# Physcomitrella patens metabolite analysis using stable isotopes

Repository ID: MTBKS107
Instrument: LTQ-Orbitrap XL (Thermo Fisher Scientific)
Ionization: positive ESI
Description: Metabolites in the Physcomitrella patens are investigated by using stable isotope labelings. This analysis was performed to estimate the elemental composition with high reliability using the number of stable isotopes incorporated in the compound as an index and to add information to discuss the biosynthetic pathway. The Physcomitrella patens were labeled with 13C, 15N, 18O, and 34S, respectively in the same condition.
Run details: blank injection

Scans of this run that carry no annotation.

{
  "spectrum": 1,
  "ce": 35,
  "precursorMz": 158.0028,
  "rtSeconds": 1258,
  "ions": {"107.0563": 28, "117.0352": 100}
}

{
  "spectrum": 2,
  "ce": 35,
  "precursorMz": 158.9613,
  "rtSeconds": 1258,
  "ions": {"97.0186": 100, "101.0824": 4, "115.0451": 17, "117.0086": 10, "118.0072": 10, "128.9625": 8}
}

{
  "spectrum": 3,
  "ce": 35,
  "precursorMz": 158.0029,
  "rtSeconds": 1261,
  "ions": {"107.1190": 27, "117.0321": 100}
}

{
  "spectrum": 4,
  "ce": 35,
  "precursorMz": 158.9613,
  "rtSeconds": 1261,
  "ions": {"97.0162": 100, "115.1406": 17, "117.0079": 13, "118.1239": 8, "129.0223": 8}
}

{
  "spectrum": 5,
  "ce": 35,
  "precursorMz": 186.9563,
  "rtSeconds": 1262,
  "ions": {"97.0658": 17, "114.9823": 28, "124.9936": 23, "128.9940": 9, "143.0073": 21, "145.9289": 100, "146.9811": 4, "163.9160": 9, "169.1255": 4}
}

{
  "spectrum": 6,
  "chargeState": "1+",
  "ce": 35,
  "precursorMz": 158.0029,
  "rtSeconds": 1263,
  "ions": {"107.0481": 28, "117.0638": 100}
}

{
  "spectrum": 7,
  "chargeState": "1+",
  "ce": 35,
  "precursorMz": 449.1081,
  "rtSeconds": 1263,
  "ions": {"329.1353": 16, "353.0608": 10, "383.2204": 23, "395.0819": 8, "413.1385": 32, "431.1220": 100}
}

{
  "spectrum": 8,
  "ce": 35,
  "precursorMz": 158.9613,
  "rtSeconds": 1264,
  "ions": {"97.0637": 100, "114.9306": 21, "117.0576": 11, "118.0019": 8, "128.9722": 9}
}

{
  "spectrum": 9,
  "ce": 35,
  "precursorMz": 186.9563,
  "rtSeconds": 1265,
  "ions": {"114.9961": 30, "124.9945": 26, "128.9756": 10, "143.0453": 20, "145.9884": 100, "147.0732": 5, "163.9043": 9, "169.1216": 5}
}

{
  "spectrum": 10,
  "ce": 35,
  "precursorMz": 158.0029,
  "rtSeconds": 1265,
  "ions": {"107.0395": 25, "117.0438": 100}
}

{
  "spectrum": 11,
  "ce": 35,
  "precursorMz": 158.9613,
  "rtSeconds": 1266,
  "ions": {"97.0181": 100, "115.1275": 16, "117.0005": 11, "118.0712": 8, "129.0611": 7}
}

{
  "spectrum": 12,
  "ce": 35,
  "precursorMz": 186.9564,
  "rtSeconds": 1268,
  "ions": {"97.0549": 20, "114.9934": 31, "125.0079": 25, "129.0052": 10, "142.9856": 19, "145.9395": 100, "147.0267": 5, "163.8706": 10, "169.1275": 7}
}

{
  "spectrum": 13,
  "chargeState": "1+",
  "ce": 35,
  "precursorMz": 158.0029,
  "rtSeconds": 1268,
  "ions": {"107.1060": 27, "117.0177": 100}
}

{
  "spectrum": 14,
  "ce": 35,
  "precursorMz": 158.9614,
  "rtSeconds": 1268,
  "ions": {"97.0436": 100, "115.0466": 18, "117.0180": 11, "118.0959": 10, "129.0529": 8}
}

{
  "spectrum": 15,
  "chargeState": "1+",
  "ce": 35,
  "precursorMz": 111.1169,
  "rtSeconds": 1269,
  "ions": {"70.0680": 7, "88.0514": 69, "91.0338": 34, "96.8619": 42, "98.0309": 100, "102.1232": 33}
}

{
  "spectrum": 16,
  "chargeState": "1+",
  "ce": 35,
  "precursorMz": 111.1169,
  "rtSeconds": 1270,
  "ions": {"104.9752": 100, "108.1473": 74}
}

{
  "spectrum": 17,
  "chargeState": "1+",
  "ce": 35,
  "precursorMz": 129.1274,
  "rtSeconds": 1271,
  "ions": {"69.0000": 62, "71.0824": 46, "95.0310": 10, "97.0897": 100, "98.0922": 7, "104.1298": 8, "109.0422": 41, "115.0650": 26, "117.0794": 39, "121.0563": 19}
}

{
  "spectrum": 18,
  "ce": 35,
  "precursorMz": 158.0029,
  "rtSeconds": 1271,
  "ions": {"107.0337": 27, "117.0576": 100}
}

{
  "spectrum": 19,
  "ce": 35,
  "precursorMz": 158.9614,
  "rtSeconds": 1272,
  "ions": {"97.0303": 100, "115.0427": 20, "117.0071": 12, "118.0840": 10, "129.0634": 8}
}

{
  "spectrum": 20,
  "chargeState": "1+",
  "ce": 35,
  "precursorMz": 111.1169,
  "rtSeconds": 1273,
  "ions": {"78.0764": 12, "102.0953": 42, "102.9128": 100, "104.8713": 43}
}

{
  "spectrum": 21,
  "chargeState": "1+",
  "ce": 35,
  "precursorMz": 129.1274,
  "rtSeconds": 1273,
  "ions": {"83.0499": 44, "100.0600": 13, "101.0435": 100, "103.0638": 13, "112.1135": 38, "114.1211": 24, "122.0697": 24}
}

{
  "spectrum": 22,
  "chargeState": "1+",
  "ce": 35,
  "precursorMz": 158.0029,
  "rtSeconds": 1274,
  "ions": {"107.0183": 27, "117.0375": 100}
}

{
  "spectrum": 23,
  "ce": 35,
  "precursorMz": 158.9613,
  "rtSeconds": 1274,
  "ions": {"97.0637": 100, "115.1523": 16, "117.0931": 12, "118.0376": 9, "129.0559": 7}
}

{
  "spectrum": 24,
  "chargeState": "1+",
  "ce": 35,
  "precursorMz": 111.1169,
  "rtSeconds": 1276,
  "ions": {"69.9421": 5, "90.9497": 33, "91.8768": 8, "96.9964": 75, "98.0904": 100, "102.0766": 15}
}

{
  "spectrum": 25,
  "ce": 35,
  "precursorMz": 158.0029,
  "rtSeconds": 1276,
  "ions": {"107.1450": 27, "116.9930": 100}
}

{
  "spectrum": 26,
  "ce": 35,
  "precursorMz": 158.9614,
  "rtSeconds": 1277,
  "ions": {"97.0204": 100, "115.0122": 20, "117.0456": 9, "118.0176": 10, "129.0511": 8}
}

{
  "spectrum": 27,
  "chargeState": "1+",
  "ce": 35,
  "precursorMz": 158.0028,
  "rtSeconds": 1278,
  "ions": {"107.0286": 27, "117.0470": 100}
}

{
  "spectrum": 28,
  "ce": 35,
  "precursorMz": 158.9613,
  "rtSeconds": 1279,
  "ions": {"97.0697": 100, "115.0076": 17, "117.0697": 10, "118.0262": 9, "128.9814": 7}
}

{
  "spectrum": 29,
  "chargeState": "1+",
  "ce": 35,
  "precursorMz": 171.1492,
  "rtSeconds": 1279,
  "ions": {"89.1262": 100}
}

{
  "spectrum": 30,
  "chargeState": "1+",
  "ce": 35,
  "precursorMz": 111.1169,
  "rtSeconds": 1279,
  "ions": {"69.1884": 39, "90.0372": 100, "90.6396": 58, "99.1418": 50}
}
